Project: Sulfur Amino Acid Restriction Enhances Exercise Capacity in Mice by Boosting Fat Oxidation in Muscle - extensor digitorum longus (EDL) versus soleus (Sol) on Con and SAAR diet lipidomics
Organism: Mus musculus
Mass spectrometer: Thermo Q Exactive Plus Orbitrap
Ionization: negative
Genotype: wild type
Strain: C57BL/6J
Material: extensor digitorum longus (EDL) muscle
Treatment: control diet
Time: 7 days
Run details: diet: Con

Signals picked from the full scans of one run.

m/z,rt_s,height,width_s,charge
339.054,501,1.5e5,8,-
569.223,501,1.4e5,10,-
523.401,501,1.3e5,41,-
874.473,501,1.1e5,42,1
555.426,501,9.4e4,65,-
666.400,501,9.3e4,14,-
277.166,502,5.8e5,10,-
251.129,502,3.2e5,10,-
390.269,502,2.8e5,18,1
223.029,502,2.7e5,13,-
307.265,502,1.6e5,13,-
541.411,502,1.3e5,48,-
682.395,502,1.2e5,18,-
392.248,502,9.4e4,15,-
299.223,504,6.0e5,14,1
413.328,504,2.8e5,14,1
351.173,504,9.9e4,15,-
365.306,504,8.8e4,32,-
411.348,505,4.1e5,13,1
489.260,505,3.7e5,11,1
423.348,505,2.5e5,13,1
357.208,505,2.1e5,8,-
662.366,505,1.4e5,18,1
506.326,505,1.2e5,16,-
510.380,505,8.7e4,13,-
341.306,506,5.1e5,13,1
453.359,506,3.7e5,27,1
427.343,506,3.5e5,20,-
511.401,506,2.1e5,24,1
411.179,506,1.3e5,10,-
460.284,506,9.7e4,17,-
341.213,508,2.6e5,11,-
441.359,508,2.3e5,18,1
235.171,508,1.9e5,24,-
962.557,508,1.5e5,45,-
704.415,508,1.3e5,17,1
690.399,508,1.0e5,31,-
419.281,508,9.2e4,41,-
345.244,509,2.2e5,23,1
428.338,511,6.7e5,10,1
421.294,511,2.8e5,11,-
375.267,511,2.1e5,11,-
421.333,511,1.7e5,17,1
412.342,511,1.5e5,11,-
269.155,511,1.1e5,8,-
404.294,511,9.5e4,11,-
687.412,512,4.4e5,11,1
723.389,512,2.1e5,10,1
223.171,512,1.2e5,25,-
793.439,512,9.8e4,10,1
478.294,514,4.0e5,16,1
538.352,514,2.1e5,17,1
540.368,514,1.3e5,17,-
305.176,514,1.1e5,11,-
351.291,515,2.2e5,14,1
568.363,516,2.7e5,18,1
525.416,516,1.6e5,84,-
291.197,516,1.5e5,10,-
264.161,516,1.3e5,20,-
391.285,516,1.2e5,21,-
669.402,516,1.2e5,13,1
395.244,518,3.2e5,17,-
493.390,518,1.3e5,34,1
445.310,518,1.3e5,10,-
486.380,519,4.6e5,16,1
205.160,519,4.5e5,11,1
341.270,519,3.2e5,17,1
355.322,519,3.1e5,13,1
568.385,519,8.9e4,14,-
472.328,519,8.6e4,13,-
426.359,519,8.5e4,11,-
333.244,521,2.9e5,14,1
671.417,521,2.9e5,11,1
707.395,522,1.3e5,10,1
276.161,522,1.2e5,9,-
473.341,522,8.9e4,14,-
436.284,523,6.4e5,17,1
497.385,523,5.0e5,14,1
944.551,523,1.2e5,54,1
383.317,525,8.4e5,11,1
960.546,525,5.6e5,41,1
365.234,525,3.4e5,10,1
353.174,525,3.0e5,10,-
355.228,525,2.5e5,13,1
585.218,525,1.7e5,9,-
677.985,525,8.5e4,70,-
380.224,526,4.2e5,9,1
301.217,526,2.2e5,13,1
301.181,526,1.3e5,13,-
413.210,526,1.0e5,10,-
950.489,526,1.0e5,34,1
297.403,526,8.7e4,26,-
467.375,528,5.5e5,16,1
351.216,528,2.3e5,11,-
858.479,528,1.9e5,41,1
247.171,528,1.8e5,14,-
200.174,528,1.6e5,9,-
281.174,528,1.5e5,11,-
401.231,528,1.4e5,13,-
333.221,528,1.3e5,16,-
225.223,528,1.2e5,10,-
530.370,528,1.1e5,16,-
386.092,529,7.4e5,10,1
423.349,529,2.7e5,19,1
427.307,529,2.0e5,13,1
237.186,529,1.7e5,21,-
355.286,531,2.9e5,21,-
918.498,531,1.7e5,46,1
512.395,531,1.5e5,13,1
567.427,531,1.3e5,64,1
439.380,532,4.1e5,11,1
309.280,532,2.5e5,16,1
502.376,532,8.4e4,10,-
540.243,533,7.5e5,10,1
567.262,533,3.5e5,10,1
349.242,533,2.6e5,14,1
388.156,535,1.9e5,11,1
462.300,536,6.4e5,17,1
355.205,536,2.3e5,11,1
289.218,539,2.6e5,10,1
327.291,539,1.7e5,31,1
707.395,541,1.4e5,10,-
880.557,541,1.2e5,24,1
664.382,542,7.5e5,16,1
367.322,542,7.0e5,14,1
508.342,542,5.9e5,16,1
721.373,542,4.6e5,9,1
671.417,542,3.7e5,10,1
558.334,542,3.5e5,16,1
748.392,542,3.0e5,10,1
485.313,542,2.2e5,19,1
295.171,542,2.0e5,10,-
397.333,542,1.8e5,20,1
746.385,542,1.6e5,16,1
652.384,542,1.3e5,14,1
568.363,542,1.2e5,17,1
936.547,542,1.1e5,48,-
343.286,542,9.8e4,17,-
585.352,542,9.8e4,17,-
640.338,542,9.4e4,16,-
734.412,542,9.2e4,10,-
249.186,542,8.9e4,30,-
239.202,543,6.0e5,13,1
351.291,543,4.3e5,13,1
343.228,543,2.6e5,11,1
347.154,543,2.2e5,19,-
449.364,543,1.7e5,20,1
842.484,543,1.2e5,70,-
884.493,543,1.0e5,47,-
449.327,543,9.5e4,41,-
461.268,543,9.3e4,14,-
353.232,543,8.9e4,10,-
902.503,543,8.9e4,55,-
321.207,545,2.6e5,10,1
481.391,545,1.4e5,43,1
327.254,546,4.1e5,35,1
420.279,546,9.4e4,14,-
583.458,548,1.0e5,45,1
692.416,548,8.9e4,13,-
755.438,548,8.7e4,9,-
317.213,549,8.0e5,11,1
225.186,549,4.5e5,14,1
437.364,549,2.8e5,27,1
564.332,549,1.4e5,19,1
347.259,549,8.7e4,85,-
455.375,551,1.7e5,19,1
425.219,551,1.1e5,14,-
785.449,551,9.2e4,10,1
383.354,552,3.3e5,11,1
341.270,552,3.1e5,21,1
469.390,552,2.4e5,21,1
326.270,552,2.4e5,10,1
453.396,552,2.0e5,13,1
516.391,552,8.4e4,10,-
483.406,553,1.6e5,28,-
608.394,553,9.4e4,16,-
283.228,555,5.5e5,10,1
379.322,555,4.8e5,16,1
413.291,555,2.7e5,17,1
461.291,556,6.2e5,10,-
437.291,556,3.9e5,10,1
413.210,556,3.1e5,10,1
463.380,556,9.8e4,14,-
325.275,558,6.4e5,42,-
379.189,558,4.5e5,11,1
309.186,558,4.2e5,10,1
731.609,558,1.8e5,10,1
758.628,558,1.6e5,13,-
755.653,558,1.5e5,11,1
358.296,558,1.0e5,10,-
437.269,559,1.3e5,18,1
417.314,561,3.0e5,11,1
219.176,561,2.0e5,16,-
463.341,561,1.6e5,11,1
751.577,562,8.5e5,16,1
778.596,562,7.8e5,16,1
253.218,562,4.5e5,16,1
461.312,562,2.6e5,16,1
384.112,562,1.1e5,7,-
875.583,562,1.1e5,13,1
669.401,562,9.9e4,10,-
367.297,563,1.4e5,9,-
427.354,563,1.2e5,10,-
807.452,563,1.1e5,10,-
912.561,563,9.0e4,18,1
433.317,565,1.5e5,10,-
910.546,565,9.5e4,14,-
395.244,566,4.9e5,13,1
449.255,566,2.4e5,10,1
263.202,566,1.6e5,13,-
535.437,566,1.4e5,18,-
670.409,566,1.3e5,8,-
239.144,566,1.1e5,7,-
237.165,568,7.3e5,10,1
239.181,568,4.5e5,8,1
220.147,568,4.2e5,15,1
369.301,568,2.7e5,21,-
514.375,568,2.7e5,10,-
701.428,568,2.3e5,8,-
253.160,568,2.1e5,8,-
326.278,568,1.5e5,38,-
585.396,568,1.4e5,7,-
203.144,568,1.2e5,7,-
235.170,568,8.8e4,13,-
343.145,568,8.8e4,7,-
405.301,568,8.7e4,24,-
695.312,569,5.6e5,10,1
273.186,569,5.0e5,10,1
737.403,569,3.8e5,11,1
397.369,569,3.5e5,11,1
764.423,569,3.3e5,10,1
313.274,569,2.5e5,14,-
251.202,569,2.2e5,28,-
553.447,569,1.8e5,7,-
597.452,569,1.8e5,6,-
975.547,569,1.7e5,18,-
393.338,569,1.7e5,13,-
439.163,569,1.6e5,11,-
284.177,569,1.5e5,10,-
257.140,569,1.4e5,20,-
769.414,569,1.3e5,7,-
689.381,569,1.3e5,7,-
671.415,569,1.2e5,11,-
467.411,569,1.1e5,13,-
359.259,569,1.1e5,18,-
906.569,569,9.9e4,25,-
437.236,570,6.5e5,11,-
935.499,570,6.1e5,7,1
266.151,570,2.4e5,11,-
715.443,570,2.4e5,10,1
698.287,570,2.2e5,6,-
847.485,570,2.1e5,11,-
361.275,570,2.1e5,10,-
572.417,570,2.0e5,15,-
567.463,570,2.0e5,14,-
487.356,570,1.9e5,8,-
641.318,570,1.8e5,10,-
787.463,570,1.6e5,6,-
785.399,570,1.5e5,11,-
359.223,570,1.5e5,6,-
596.393,570,1.5e5,13,-
565.448,570,1.4e5,14,-
598.433,570,1.4e5,8,-
479.084,570,1.4e5,10,-
363.215,570,1.3e5,11,-
703.396,572,8.2e5,8,1
528.182,572,6.8e5,8,1
300.041,572,6.4e5,8,-
463.208,572,6.1e5,13,1
611.411,572,4.9e5,7,1
477.082,572,2.9e5,11,-
955.583,572,2.7e5,4,1
637.367,572,2.4e5,6,-
679.352,572,2.4e5,8,-
850.458,572,2.4e5,8,1
823.441,572,2.2e5,6,-
475.081,572,2.2e5,10,-
515.387,572,2.2e5,13,1
495.406,572,2.2e5,14,-
977.562,572,2.2e5,11,1
464.037,572,2.1e5,8,-
979.845,572,1.8e5,6,-
625.504,572,1.8e5,13,-
463.306,572,1.8e5,11,-
476.083,572,1.5e5,8,-
339.254,572,1.5e5,17,-
231.087,572,1.4e5,17,-
521.328,572,1.3e5,7,-
727.515,573,7.1e5,8,1
509.421,573,6.8e5,17,1
460.043,573,6.3e5,11,1
629.479,573,5.5e5,10,1
490.302,573,4.9e5,14,-
999.813,573,4.9e5,10,-
724.276,573,4.2e5,8,1
886.508,573,3.9e5,35,1
435.177,573,3.9e5,11,-
377.214,573,3.5e5,10,-
439.196,573,2.5e5,8,-
433.331,573,2.2e5,11,-
397.178,573,2.1e5,4,-
641.406,573,2.1e5,6,-
675.390,573,2.1e5,11,-
474.082,573,2.1e5,11,-
780.624,573,1.8e5,7,-
471.083,573,1.6e5,8,-
411.215,573,1.6e5,8,-
542.407,573,1.6e5,15,-
481.243,573,1.4e5,10,-
340.293,573,1.4e5,11,-
281.176,573,1.3e5,10,-
551.431,573,1.3e5,18,-
299.698,573,1.2e5,7,-
463.283,575,7.8e5,14,1
393.205,575,6.4e5,11,1
826.488,575,4.2e5,27,1
539.431,575,3.7e5,18,1
479.283,575,3.0e5,13,-
624.499,575,2.5e5,7,-
431.329,575,2.4e5,8,-
705.495,575,2.2e5,11,-
215.092,575,2.1e5,24,-
341.197,575,1.8e5,10,-
438.239,575,1.6e5,11,-
349.275,575,1.5e5,34,-
474.286,575,1.2e5,14,-
259.119,575,1.2e5,13,-
523.437,575,1.2e5,36,-
488.359,575,9.6e4,10,-
957.598,576,3.1e5,8,1
545.210,576,1.7e5,14,-
682.406,576,1.2e5,7,-
717.378,576,1.1e5,7,-
693.367,576,1.0e5,11,-
211.098,576,1.0e5,18,-
447.346,576,9.9e4,6,-
507.405,576,8.9e4,41,-
353.306,577,3.3e5,17,-
567.333,577,1.2e5,10,-
545.398,577,1.0e5,6,-
277.181,577,9.1e4,14,-
593.479,577,8.6e4,27,-
239.202,579,5.2e5,18,-
971.614,579,3.4e5,7,1
465.305,579,2.8e5,34,-
647.408,579,2.8e5,7,-
717.411,579,2.6e5,7,-
852.503,579,2.0e5,48,-
868.498,579,1.5e5,24,-
609.474,579,1.4e5,17,-
245.103,579,1.4e5,29,-
769.454,579,1.3e5,8,-
457.317,579,1.3e5,10,-
870.513,579,1.2e5,32,-
495.259,579,1.2e5,4,-
834.465,579,1.1e5,11,-
507.441,579,1.0e5,11,-
355.322,579,1.0e5,15,-
623.490,579,9.3e4,28,-
469.331,579,8.7e4,15,-
398.195,580,8.6e5,21,-
451.252,580,6.5e5,10,1
464.314,580,6.2e5,15,1
741.531,580,5.4e5,8,1
449.192,580,3.2e5,10,-
979.614,580,3.0e5,6,1
465.395,580,2.9e5,17,-
904.556,580,2.8e5,32,1
493.298,580,2.7e5,20,-
793.635,580,2.5e5,8,-
453.212,580,2.1e5,10,-
327.290,580,1.9e5,17,-
489.097,580,1.7e5,7,-
689.406,580,1.6e5,11,-
664.965,580,1.5e5,27,-
512.440,580,1.5e5,8,-
265.217,580,1.4e5,28,-
655.334,580,1.3e5,10,-
765.641,580,1.3e5,6,-
419.242,580,1.1e5,6,-
579.463,580,9.5e4,31,-
474.059,582,5.9e5,18,1
985.630,582,5.7e5,6,1
731.427,582,4.4e5,18,1
752.308,582,2.8e5,8,1
377.231,582,1.7e5,10,-
748.585,582,1.7e5,10,-
425.231,582,1.6e5,11,-
423.221,582,1.4e5,11,-
612.449,582,1.1e5,13,-
828.496,582,9.5e4,11,-
373.239,582,9.5e4,15,-
292.026,582,9.2e4,7,-
477.224,583,6.0e5,21,1
542.197,583,4.9e5,20,1
389.291,583,4.1e5,17,1
611.469,583,3.9e5,8,1
633.450,583,3.2e5,10,1
427.307,583,2.1e5,17,-
469.353,583,2.0e5,11,-
